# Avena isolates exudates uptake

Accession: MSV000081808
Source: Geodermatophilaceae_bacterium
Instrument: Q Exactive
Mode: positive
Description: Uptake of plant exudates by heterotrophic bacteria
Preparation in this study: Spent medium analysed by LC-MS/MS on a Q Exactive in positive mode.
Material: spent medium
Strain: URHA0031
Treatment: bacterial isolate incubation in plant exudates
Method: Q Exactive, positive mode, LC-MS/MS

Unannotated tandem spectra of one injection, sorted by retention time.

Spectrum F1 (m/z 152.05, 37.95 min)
strong (>30%): 152.0479
medium (5-30%): 58.0663 59.0742

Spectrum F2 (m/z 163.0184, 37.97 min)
strong (>30%): 163.0187
medium (5-30%): 105.0343 121.0084 139.0188
weak (<5%): 57.0763

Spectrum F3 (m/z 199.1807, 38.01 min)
strong (>30%): 74.0975 199.1815
medium (5-30%): 69.0710 100.0767 111.1177
weak (<5%): 57.9030 72.0450 83.0862 86.9068 95.0612 99.0479 115.0718 167.1084

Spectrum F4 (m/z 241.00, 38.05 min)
strong (>30%): 213.9936 223.9766
medium (5-30%): 212.8700

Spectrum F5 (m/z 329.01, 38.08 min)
strong (>30%): 98.9850 174.9926
medium (5-30%): 176.9900 252.9988
weak (<5%): 55.0730 101.0340 105.1367 139.0274 228.0024

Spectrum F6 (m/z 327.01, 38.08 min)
strong (>30%): 98.9851 174.9930
medium (5-30%): 251.0006
weak (<5%): 52.9997 54.0571 56.9815 107.8910 133.9362 152.9064

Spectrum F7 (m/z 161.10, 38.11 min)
strong (>30%): 161.0967
medium (5-30%): 82.1101 119.0198 126.9374 133.0655

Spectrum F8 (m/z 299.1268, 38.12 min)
strong (>30%): 130.9392 187.0017
medium (5-30%): 153.0142 243.0643
weak (<5%): 57.0711 258.8651

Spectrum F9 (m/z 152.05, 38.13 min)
strong (>30%): 152.0479
medium (5-30%): 58.0663 59.0741
weak (<5%): 91.0959 121.8850

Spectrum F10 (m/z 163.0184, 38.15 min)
strong (>30%): 163.0188
medium (5-30%): 105.0344 121.0084 139.0187
weak (<5%): 115.9227 137.1360 145.0658

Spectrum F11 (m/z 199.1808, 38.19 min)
strong (>30%): 74.0974 100.0765 199.1815
medium (5-30%): 69.0709 111.1177
weak (<5%): 73.8772 77.0289 95.0675

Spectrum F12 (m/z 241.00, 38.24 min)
strong (>30%): 213.9935 223.9773
medium (5-30%): 56.9018 56.9531

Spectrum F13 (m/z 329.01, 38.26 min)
strong (>30%): 98.9850
medium (5-30%): 174.9930 176.9899 252.9996
weak (<5%): 52.9423 68.0241 187.8954 251.0014

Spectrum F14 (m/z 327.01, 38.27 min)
strong (>30%): 98.9850 174.9928
medium (5-30%): 251.0020
weak (<5%): 53.9493 59.0389 84.1026 86.8937 94.0392 268.0627

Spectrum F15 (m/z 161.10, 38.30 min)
strong (>30%): 119.0198 161.0966
medium (5-30%): 119.0841 133.0649
weak (<5%): 67.0885

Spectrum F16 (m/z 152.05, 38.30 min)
strong (>30%): 152.0478
medium (5-30%): 58.0663 59.0741
weak (<5%): 111.0445

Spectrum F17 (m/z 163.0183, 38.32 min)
strong (>30%): 163.0186
medium (5-30%): 105.0343 139.0186

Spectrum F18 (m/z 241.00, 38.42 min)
strong (>30%): 63.0176 213.9932 223.9771 232.0042

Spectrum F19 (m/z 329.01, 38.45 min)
strong (>30%): 98.9850 174.9931
medium (5-30%): 176.9898 251.0007 252.9978
weak (<5%): 146.0483 285.0402 319.3669

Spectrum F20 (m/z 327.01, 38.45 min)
strong (>30%): 98.9851 174.9931
medium (5-30%): 251.0008
weak (<5%): 56.0277 66.9233 276.0886

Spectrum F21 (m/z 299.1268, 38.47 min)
strong (>30%): 130.9392 187.0019
medium (5-30%): 243.0638
weak (<5%): 52.0710 57.0711 105.0711 119.8472 153.0146 258.9887

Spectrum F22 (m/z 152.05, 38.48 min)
strong (>30%): 152.0479
medium (5-30%): 58.0662 59.0741

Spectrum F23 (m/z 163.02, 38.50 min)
strong (>30%): 163.0189
medium (5-30%): 105.0344 121.0083 139.0189
weak (<5%): 79.8758

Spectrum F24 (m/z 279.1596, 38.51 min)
strong (>30%): 149.0240
medium (5-30%): 57.0710
weak (<5%): 71.0866 259.0320

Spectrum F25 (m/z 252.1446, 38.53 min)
strong (>30%): 98.9850 104.1078 252.1437
medium (5-30%): 132.1031
weak (<5%): 59.0502

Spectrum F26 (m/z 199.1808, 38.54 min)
strong (>30%): 74.0975 199.1816
medium (5-30%): 69.0709 100.0764 111.1177
weak (<5%): 101.0542 115.1559 131.9775

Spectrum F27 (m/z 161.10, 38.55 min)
strong (>30%): 119.0195 161.0969
medium (5-30%): 88.0766 133.0658

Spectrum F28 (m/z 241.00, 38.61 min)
strong (>30%): 213.9931 223.9769 232.0043

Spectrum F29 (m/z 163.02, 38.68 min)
strong (>30%): 163.0188
medium (5-30%): 105.0344 139.0189
weak (<5%): 74.9879 121.0083 125.8673

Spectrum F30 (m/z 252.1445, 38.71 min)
strong (>30%): 98.9850 104.1077 252.1439
medium (5-30%): 132.1023
weak (<5%): 64.9850 66.0511 66.9018 69.0348 105.0644 114.9196 241.9878

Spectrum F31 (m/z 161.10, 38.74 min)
strong (>30%): 161.0966
medium (5-30%): 119.0196 133.0650 137.0296 137.1435
weak (<5%): 88.8895

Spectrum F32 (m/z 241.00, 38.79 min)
strong (>30%): 66.0320 86.9277 93.8562 213.9932 223.9772 232.0035

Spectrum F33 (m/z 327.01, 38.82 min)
strong (>30%): 98.9850 174.9931
medium (5-30%): 251.0000
weak (<5%): 59.0110 186.8538 226.8580 256.0459

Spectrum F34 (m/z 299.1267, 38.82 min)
strong (>30%): 130.9391 187.0018
medium (5-30%): 153.0141 243.0649
weak (<5%): 261.7410

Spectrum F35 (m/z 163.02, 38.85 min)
strong (>30%): 163.0186
medium (5-30%): 105.0343 121.0085 139.0186
weak (<5%): 79.8909 96.0122

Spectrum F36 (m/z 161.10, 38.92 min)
strong (>30%): 119.0196 161.0967
medium (5-30%): 120.0209 127.1508 133.0654 133.9043 141.9440

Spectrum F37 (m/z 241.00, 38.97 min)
strong (>30%): 213.9935 223.9774 232.0040
medium (5-30%): 59.9999 75.0432 213.9743

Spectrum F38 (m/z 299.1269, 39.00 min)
strong (>30%): 130.9391 187.0019
medium (5-30%): 243.0644
weak (<5%): 57.0711 153.0140 175.0298 212.8676 244.7281

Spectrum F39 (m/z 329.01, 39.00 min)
strong (>30%): 98.9851 174.9932
medium (5-30%): 176.9896 252.9989

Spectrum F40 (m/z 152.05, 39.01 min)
strong (>30%): 152.0479
medium (5-30%): 58.0662 59.0741
weak (<5%): 54.9178 68.0035 89.9074 134.0106 135.0864

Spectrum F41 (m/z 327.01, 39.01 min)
strong (>30%): 98.9851 174.9927
medium (5-30%): 251.0009
weak (<5%): 79.0070 130.9381 158.9624 188.8729 212.8831

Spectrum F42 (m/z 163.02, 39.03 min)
strong (>30%): 163.0189
medium (5-30%): 105.0341 139.0189
weak (<5%): 90.0563

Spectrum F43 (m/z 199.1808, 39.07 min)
strong (>30%): 74.0975 100.0765 199.1815
medium (5-30%): 69.0710 111.1177
weak (<5%): 86.9335 95.0608 104.9383 149.1220 154.1345

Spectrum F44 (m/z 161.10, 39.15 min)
strong (>30%): 161.0968
medium (5-30%): 73.9692 105.0708 119.0197 120.0215 133.0650
weak (<5%): 109.8823

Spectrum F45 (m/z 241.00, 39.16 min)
strong (>30%): 213.9936 223.9776 232.0050
medium (5-30%): 76.0358 81.9883 230.0605

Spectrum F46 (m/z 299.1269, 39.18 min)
strong (>30%): 130.9390 187.0018
medium (5-30%): 153.0135 243.0648

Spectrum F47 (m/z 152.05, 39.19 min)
strong (>30%): 152.0479
medium (5-30%): 58.0663 59.0741
weak (<5%): 95.0862 121.9206

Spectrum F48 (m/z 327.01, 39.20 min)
strong (>30%): 98.9851 174.9929
medium (5-30%): 251.0011
weak (<5%): 276.3331 310.8491

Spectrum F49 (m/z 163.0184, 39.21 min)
strong (>30%): 163.0190
medium (5-30%): 105.0345 139.0189
weak (<5%): 63.0267 101.8690 121.0084 132.9842 157.1205

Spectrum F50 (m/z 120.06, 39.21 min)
strong (>30%): 120.0564
medium (5-30%): 65.0398 91.0553 92.0510 93.0709

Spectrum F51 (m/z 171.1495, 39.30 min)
strong (>30%): 89.0719 171.1499
medium (5-30%): 72.0455
weak (<5%): 54.0690 83.0864

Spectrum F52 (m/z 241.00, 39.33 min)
strong (>30%): 213.9936 223.9784 232.0038
medium (5-30%): 147.1170

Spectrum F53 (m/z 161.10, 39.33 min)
strong (>30%): 161.0967
medium (5-30%): 119.0197 133.0652 137.0304
weak (<5%): 78.0341 112.8397

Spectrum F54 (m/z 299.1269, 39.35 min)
strong (>30%): 130.9393 187.0019
medium (5-30%): 153.0140 243.0647
weak (<5%): 56.9824 73.1040 101.0613 149.8383 149.8537 153.0020 242.8217

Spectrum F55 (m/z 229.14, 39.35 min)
strong (>30%): 83.0864 129.0549
medium (5-30%): 55.0555 111.0453

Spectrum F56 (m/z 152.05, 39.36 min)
strong (>30%): 152.0480
medium (5-30%): 58.0663 59.0741

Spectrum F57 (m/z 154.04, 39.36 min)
strong (>30%): 131.9617 149.9725
medium (5-30%): 55.9412 58.0663 59.0741 86.0079

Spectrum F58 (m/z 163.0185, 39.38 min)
strong (>30%): 163.0188
medium (5-30%): 105.0345 139.0189
weak (<5%): 70.0686 78.0379 121.0085

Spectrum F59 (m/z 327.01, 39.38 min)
strong (>30%): 98.9851 174.9928
medium (5-30%): 251.0011

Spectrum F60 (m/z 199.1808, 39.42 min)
strong (>30%): 74.0975 100.0764 199.1814
medium (5-30%): 69.0710 111.1175
weak (<5%): 64.0013 83.0867 95.9275 172.0992

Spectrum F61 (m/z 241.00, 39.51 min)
strong (>30%): 241.0037
medium (5-30%): 137.0978 212.1116 213.9932 223.9784 232.0035

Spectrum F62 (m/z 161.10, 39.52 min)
strong (>30%): 161.0968
medium (5-30%): 56.8963 62.9001 62.9512 75.9308 75.9743 88.9529 119.0197 123.8879 133.0653 137.0298

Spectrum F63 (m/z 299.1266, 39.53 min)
strong (>30%): 130.9391 187.0017
medium (5-30%): 153.0142 243.0648
weak (<5%): 57.0711 155.9348 188.0059

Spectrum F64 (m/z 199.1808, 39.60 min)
strong (>30%): 74.0975 100.0765 199.1815
medium (5-30%): 69.0709 111.1178
weak (<5%): 58.9808 95.0611

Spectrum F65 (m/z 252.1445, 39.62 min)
strong (>30%): 98.9849 104.1079 252.1443
weak (<5%): 69.0345 82.0239 110.8576 152.9472 174.9930 229.2780

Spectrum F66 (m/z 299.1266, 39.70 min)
strong (>30%): 130.9390 187.0019
medium (5-30%): 153.0141 243.0637
weak (<5%): 57.0710 292.9318

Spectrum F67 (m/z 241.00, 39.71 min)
strong (>30%): 181.8966 213.9937

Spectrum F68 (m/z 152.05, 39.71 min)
strong (>30%): 152.0479
medium (5-30%): 58.0663 59.0741
weak (<5%): 55.9298 135.1405

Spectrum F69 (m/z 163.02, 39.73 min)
strong (>30%): 163.0187
medium (5-30%): 105.0343 121.0082 139.0187
weak (<5%): 133.0919 136.9504 146.0798

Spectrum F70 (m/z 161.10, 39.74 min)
strong (>30%): 161.0968
medium (5-30%): 119.0196 133.0659 137.0303
weak (<5%): 54.0748 54.0777 57.0401 104.9348

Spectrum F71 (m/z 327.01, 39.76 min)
strong (>30%): 98.9850 174.9929
medium (5-30%): 251.0009

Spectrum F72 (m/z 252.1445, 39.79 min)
strong (>30%): 98.9850 104.1077 252.1441
medium (5-30%): 132.1020
weak (<5%): 78.0276 154.1435 174.9931

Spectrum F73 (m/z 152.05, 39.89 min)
strong (>30%): 152.0478
medium (5-30%): 58.0663 59.0741
weak (<5%): 109.1017

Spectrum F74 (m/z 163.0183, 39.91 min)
strong (>30%): 163.0189
medium (5-30%): 105.0344 121.0088 139.0182
weak (<5%): 69.9892 80.8968 81.1173

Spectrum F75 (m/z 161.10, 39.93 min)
strong (>30%): 119.0196 161.0969
medium (5-30%): 67.0032 103.0791 133.0655

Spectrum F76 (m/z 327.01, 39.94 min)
strong (>30%): 98.9850 174.9930
medium (5-30%): 251.0005
weak (<5%): 58.9094 139.0367

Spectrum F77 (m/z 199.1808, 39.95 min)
strong (>30%): 74.0975 100.0766 199.1816
medium (5-30%): 69.0710 111.1177
weak (<5%): 72.0454 86.8910 95.0612 111.0447 146.8135 147.9498

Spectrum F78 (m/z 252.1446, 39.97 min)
strong (>30%): 98.9851 104.1077 252.1442
weak (<5%): 78.0227 79.8844 117.9480 132.1036 174.9931 222.7508

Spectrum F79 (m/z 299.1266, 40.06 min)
strong (>30%): 130.9389 187.0016
medium (5-30%): 153.0137 243.0646
weak (<5%): 57.0712 69.1024 129.0143

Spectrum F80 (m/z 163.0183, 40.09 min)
strong (>30%): 163.0188
medium (5-30%): 105.0342 139.0186
weak (<5%): 85.1091

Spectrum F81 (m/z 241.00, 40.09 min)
strong (>30%): 213.9935 223.9790 232.0035
medium (5-30%): 84.9178 147.1010 160.1925 193.8918

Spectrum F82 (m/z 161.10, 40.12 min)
strong (>30%): 119.0197 161.0967
medium (5-30%): 133.0654
weak (<5%): 57.0378

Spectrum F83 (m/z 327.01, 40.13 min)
strong (>30%): 98.9850 174.9926
medium (5-30%): 251.0008
weak (<5%): 96.8987 115.1021

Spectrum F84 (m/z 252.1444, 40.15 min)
strong (>30%): 98.9849 104.1078 252.1442
weak (<5%): 64.0255 65.8892 69.0349 121.9412 137.0601 159.1498

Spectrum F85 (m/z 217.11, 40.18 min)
strong (>30%): 155.0707 173.0816 217.1074
medium (5-30%): 52.9780 130.0333 158.0814

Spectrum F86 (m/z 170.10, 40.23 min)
strong (>30%): 89.0719 170.0971
medium (5-30%): 72.0455
weak (<5%): 93.0581 114.9621

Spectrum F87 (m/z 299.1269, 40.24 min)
strong (>30%): 130.9392 187.0017
medium (5-30%): 153.0139 243.0649
weak (<5%): 57.0710 129.1437

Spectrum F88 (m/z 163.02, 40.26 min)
strong (>30%): 163.0190
medium (5-30%): 105.0342 139.0190

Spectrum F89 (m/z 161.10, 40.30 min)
strong (>30%): 161.0968
medium (5-30%): 88.0763 117.9739 119.0195 126.0327 133.0652
weak (<5%): 97.1361

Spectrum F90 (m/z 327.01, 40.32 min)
strong (>30%): 98.9850 174.9930
medium (5-30%): 251.0011
weak (<5%): 55.9662 67.9465 131.8420 192.8971

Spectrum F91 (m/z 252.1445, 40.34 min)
strong (>30%): 98.9851 104.1080 252.1433
medium (5-30%): 174.9929 212.8707
